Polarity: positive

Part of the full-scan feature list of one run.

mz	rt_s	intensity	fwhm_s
154.965	4	8.1e0	6
130.972	6	4.5e1	3
102.088	8	6.1e0	3
119.052	8	4.1e0	5
101.049	8	3.0e0	4
159.967	8	1.5e1	4
169.987	9	2.0e0	4
185.017	9	6.1e0	4
158.962	10	7.9e1	10
281.034	10	5.1e0	4
156.967	11	7.4e0	4
101.045	11	5.9e0	5
141.013	11	5.1e0	5
163.936	12	3.0e0	4
145.959	14	7.1e0	5
128.950	15	4.4e1	4
131.930	15	7.1e0	6
119.055	15	4.1e0	6
203.054	15	2.0e0	4
117.940	16	2.4e1	4
107.942	16	8.1e0	5
143.962	16	2.6e1	6
158.966	17	7.1e1	4
145.945	17	2.6e1	6
154.994	17	9.1e0	4
146.944	17	8.1e0	3
102.091	18	7.1e0	7
105.975	18	3.0e0	3
159.965	18	8.4e0	4
102.084	20	7.1e0	3
114.072	20	6.1e0	4
149.953	21	9.1e0	2
111.035	22	1.0e1	3
118.936	23	6.1e0	6
137.972	23	6.1e0	5
117.939	26	2.2e1	5
107.951	26	1.0e1	5
154.960	26	6.1e0	4
159.965	28	1.3e1	8
118.935	28	6.9e0	4
130.969	28	5.4e1	12
101.047	29	5.1e0	5
149.970	29	4.1e0	6
117.936	30	2.3e1	5
111.028	31	7.1e0	5
115.980	31	3.0e0	6
137.966	31	3.0e0	3
149.943	31	6.1e0	5
258.885	32	1.0e1	4
186.966	33	2.0e1	6
176.978	33	2.0e0	4
114.975	34	1.4e1	9
100.933	34	4.1e0	7
158.967	35	7.5e1	4
158.963	36	5.8e1	4
115.974	36	7.1e0	4
128.952	38	4.1e1	7
143.960	38	2.2e1	4
107.952	38	9.9e0	9
114.072	38	8.1e0	3
101.971	39	5.1e0	3
158.966	39	6.2e1	2
142.963	39	1.2e1	6
102.091	40	6.1e0	3
147.057	41	1.1e1	4
117.946	42	4.3e1	3
269.954	42	7.6e1	4
100.025	42	6.5e1	4
526.891	42	5.9e1	3
327.892	42	4.9e1	3
614.876	42	4.9e1	2
443.871	42	3.8e1	3
703.790	42	3.3e1	2
125.038	42	1.0e1	4
103.557	42	1.0e1	4
105.004	43	4.6e1	4
133.000	43	4.4e1	4
116.985	43	3.4e1	4
227.986	43	1.6e1	3
215.916	43	5.3e1	2
222.911	43	3.7e1	3
152.041	44	3.7e1	3
276.872	47	8.9e1	3
1040.490	47	8.3e1	3
950.545	48	6.6e1	3
120.065	51	5.1e1	3
118.086	52	5.5e1	3
159.057	54	2.4e1	3
111.042	56	4.9e1	2
255.111	56	2.2e1	5
109.031	56	5.9e1	4
161.091	56	5.5e1	5
448.162	56	3.8e1	4
514.124	57	8.4e1	3
134.049	57	6.2e1	5
1032.310	57	6.2e1	2
115.040	57	4.5e1	5
541.134	57	8.6e1	4
364.069	57	8.1e1	3
275.999	58	6.0e1	5
874.063	58	3.0e1	3
146.092	58	2.3e1	5
363.001	59	2.2e1	4
495.020	60	4.9e1	7
128.955	61	1.5e1	5
113.967	61	1.8e1	3
113.959	63	2.2e1	6
134.043	63	1.9e1	6
349.988	63	1.4e1	6
127.039	64	2.4e1	7
129.017	64	1.6e1	3
217.960	64	6.3e0	4
400.937	65	5.0e0	4
116.037	66	1.1e1	5
101.018	66	8.3e0	6
141.967	66	2.0e1	5
148.064	67	5.1e1	3
138.058	67	2.5e1	5
306.004	67	1.4e1	4
363.002	68	3.6e1	4
115.043	68	2.5e1	3
143.034	68	1.9e1	3
171.027	70	7.1e0	4
186.968	70	4.1e0	3
129.016	71	1.2e1	4
123.052	71	3.0e0	5
113.965	71	2.9e1	8
157.019	71	2.9e1	3
349.952	72	1.1e1	4
145.953	72	1.7e1	4
277.112	73	3.3e1	4
396.042	74	1.7e1	5
265.025	74	1.1e1	3
149.026	75	6.1e0	5
117.930	75	4.1e0	3
365.112	75	3.4e1	4
141.961	76	3.3e1	4
116.064	77	8.1e0	4
153.957	77	4.1e0	4
146.096	77	6.2e1	3
157.013	77	2.6e1	6
147.066	78	1.2e1	5
193.938	79	9.1e0	3
114.968	80	1.3e1	5
390.999	80	6.1e0	5
185.013	81	6.8e1	4
111.026	81	1.1e1	6
151.053	81	4.1e0	4
104.108	82	3.5e1	6
143.041	82	2.3e1	6
514.106	82	8.1e0	6
185.949	82	7.1e0	4
115.961	82	6.1e0	6
158.965	82	3.2e1	9
302.010	83	6.1e0	6
277.951	83	1.1e1	3
357.957	83	7.1e0	6
141.013	84	1.5e1	4
139.035	84	1.0e1	5
141.963	84	5.9e1	10
123.057	84	1.1e1	4
145.931	84	8.1e0	3
463.972	85	6.7e0	4
133.034	85	8.5e1	5
209.966	86	4.1e0	5
102.096	86	6.1e0	7
115.036	87	2.1e1	9
125.019	87	1.5e1	4
432.972	88	1.0e1	3
101.038	88	6.1e0	3
227.021	89	4.5e1	3
113.024	89	3.6e1	2
155.008	89	5.1e0	3
322.085	89	4.6e1	7
157.017	90	8.9e1	4
439.989	90	7.1e1	3
287.969	90	3.0e1	5
406.154	90	2.6e1	4
147.028	90	6.1e1	3
229.153	91	4.4e1	5
188.109	91	1.5e1	3
780.923	91	6.1e0	5
322.586	91	1.6e1	4
127.045	91	7.1e0	5
201.956	92	3.5e1	5
113.966	92	3.2e1	3
173.966	92	7.1e0	4
357.951	93	6.1e0	5
145.045	93	3.0e0	4
187.001	94	4.1e0	4
160.104	94	3.0e0	5
208.952	94	4.1e0	4
145.045	95	3.0e0	4
217.134	95	3.0e0	4
130.052	96	3.9e1	3
130.968	96	3.2e1	4
221.037	96	3.0e0	5
139.980	97	7.1e0	4
120.069	98	5.1e0	3
279.080	98	3.0e0	4
182.083	98	2.0e1	4
141.963	99	6.3e1	8
121.065	99	2.2e1	4
116.065	99	5.1e0	4
124.047	100	3.2e1	5
394.876	100	2.0e0	4
422.855	100	2.0e0	5
102.088	100	7.1e0	4
139.960	100	4.1e0	5
101.973	101	4.3e0	3
161.974	101	2.0e0	4
128.023	102	4.1e0	3
111.026	102	9.1e0	4
101.042	102	6.1e0	3
292.013	103	4.1e0	3
194.128	104	3.0e0	5
158.965	105	5.4e1	14
643.167	105	2.5e1	5
104.105	105	9.6e0	6
107.964	105	4.1e0	4
115.955	105	3.0e0	3
411.108	105	3.0e0	4
130.967	106	3.6e1	7
143.026	107	5.1e0	4
148.064	107	1.0e1	8
182.963	108	9.5e0	6
189.026	108	8.1e0	4
514.132	109	3.7e1	3
322.582	109	3.7e1	4
189.058	109	7.1e0	5
128.954	110	5.3e1	19
145.046	110	9.1e0	6
113.036	111	8.8e1	4
385.098	111	1.7e1	7
123.046	112	8.0e1	3
166.066	112	4.5e1	3
538.141	112	3.0e1	5
524.184	112	1.3e1	3
309.112	112	7.5e0	6
355.072	113	6.1e1	4
119.053	113	3.4e1	3
667.129	113	1.3e1	3
666.060	113	3.3e1	4
152.057	114	6.9e1	3
111.013	114	1.0e1	4
111.036	115	1.2e1	3
201.970	116	8.1e0	3
130.965	116	3.8e1	5
143.969	117	1.0e1	4
169.030	118	1.1e1	3
139.020	119	1.6e1	6
158.963	120	6.7e1	8
111.021	120	1.5e1	5
145.959	120	1.1e1	5
143.960	121	1.2e1	5
365.106	121	6.1e0	5
111.975	121	6.1e0	6
122.022	121	6.5e0	2
157.033	122	6.3e0	5
385.258	122	8.1e0	3
133.107	123	4.6e1	4
182.094	123	3.0e0	3
142.973	124	4.1e0	3
154.957	124	4.1e0	6
141.963	124	5.7e1	15
166.105	124	5.1e0	4
135.941	124	3.0e0	4
241.146	125	2.6e1	6
117.932	125	7.1e0	4
664.216	125	4.1e0	3
446.179	125	3.0e0	4
111.017	126	1.2e1	7
113.033	126	6.1e0	5
261.035	126	3.0e0	4
246.162	127	1.0e1	4
129.958	127	2.0e0	5
171.026	127	6.1e0	4
128.022	127	3.0e0	4
538.118	127	3.0e0	4
102.092	128	8.1e0	5
127.045	128	3.0e0	5
130.968	128	4.7e1	15
202.945	128	7.1e0	3
100.960	128	3.0e0	6
230.162	129	1.7e1	3
110.015	129	5.1e0	11
246.147	129	2.0e0	4
186.958	130	1.8e1	3
130.035	131	3.7e0	8
182.077	131	3.0e0	4
141.959	131	5.5e1	6
128.954	132	5.3e1	3
113.966	132	5.1e1	4
130.056	132	4.1e0	4
323.081	133	2.0e0	5
123.052	134	3.0e0	5
302.002	135	4.1e0	4
337.143	135	3.0e0	5
130.968	135	5.6e1	4
296.117	135	1.7e1	2
137.972	135	5.1e0	4
194.112	135	3.0e0	5
128.951	136	5.5e1	9
143.962	136	1.3e1	5
130.971	137	6.1e1	4
268.099	137	1.1e1	5
141.962	137	5.5e1	11
114.970	138	1.6e1	5
115.968	138	1.1e1	9
172.015	138	6.1e0	3
107.952	138	5.1e0	4
139.962	138	4.1e0	5
111.020	139	2.2e1	14
185.952	139	5.7e0	2
490.093	139	3.0e0	5
257.928	139	2.0e0	4
193.939	141	6.1e0	5
137.986	141	4.1e0	6
296.123	141	4.1e0	4
271.088	142	8.1e0	3
170.106	142	3.0e0	5
102.000	142	2.0e0	5
141.965	144	5.1e1	4
179.050	144	1.8e1	8
158.965	144	9.3e1	13
113.964	145	5.4e1	24
362.181	145	6.1e0	5
110.013	145	6.1e0	6
305.117	146	5.5e1	4
141.013	146	2.5e0	5
411.134	146	4.1e0	4
372.001	146	3.0e0	3
101.958	146	3.0e0	2
128.955	147	5.1e1	10
460.111	147	2.0e0	4
247.131	147	6.0e1	3
128.950	148	4.8e1	6
131.927	148	6.1e0	4
409.238	148	2.0e0	5
111.977	148	1.4e1	3
185.977	148	3.0e0	5
186.960	149	2.9e1	4
159.967	149	1.0e1	5
149.028	149	6.1e0	4
348.149	149	3.0e0	3
124.961	149	2.0e0	4
187.951	150	5.1e0	4
116.086	150	1.0e1	3
131.976	150	5.1e0	5
614.577	150	3.0e0	4
535.104	151	4.8e0	4
156.971	151	9.1e0	2
412.939	151	3.0e0	4
185.977	151	3.0e0	5
144.980	152	2.0e0	6
163.093	152	2.0e0	2
428.059	152	2.0e0	5
103.053	153	3.3e1	3
107.050	153	1.8e1	3
128.956	154	4.8e1	9
434.162	154	4.2e1	3
116.965	154	3.0e0	4
100.078	155	8.0e0	3
139.984	156	5.1e0	5
130.970	156	5.8e1	22
114.973	156	1.3e1	7
141.964	157	4.3e1	4
368.098	157	3.7e1	3
111.015	157	1.8e1	4
384.111	158	6.6e1	3
100.504	158	8.1e0	3
138.003	158	2.0e0	5
281.151	159	6.8e1	3
343.196	160	3.0e0	5
111.981	161	1.8e1	7
192.132	162	2.0e0	3
242.101	162	2.8e1	2
273.050	162	3.0e0	4
404.146	163	5.8e1	3
128.952	163	5.2e1	4
143.956	163	1.1e1	4
156.976	163	1.0e1	4
210.949	163	3.0e0	4
100.505	164	9.1e0	8
113.965	164	6.4e1	19
141.962	164	4.8e1	3
229.115	165	9.1e0	4
423.179	165	3.0e0	3
177.053	165	1.3e1	3
129.041	165	5.1e0	6
110.015	166	7.1e0	4
258.866	166	4.1e0	5
166.093	166	3.0e0	3
140.960	166	6.1e0	7
242.133	166	5.9e0	4
111.026	167	2.4e1	3
131.980	168	5.1e0	3
339.074	168	4.1e0	4
101.037	169	3.0e0	4
223.053	169	3.0e0	4
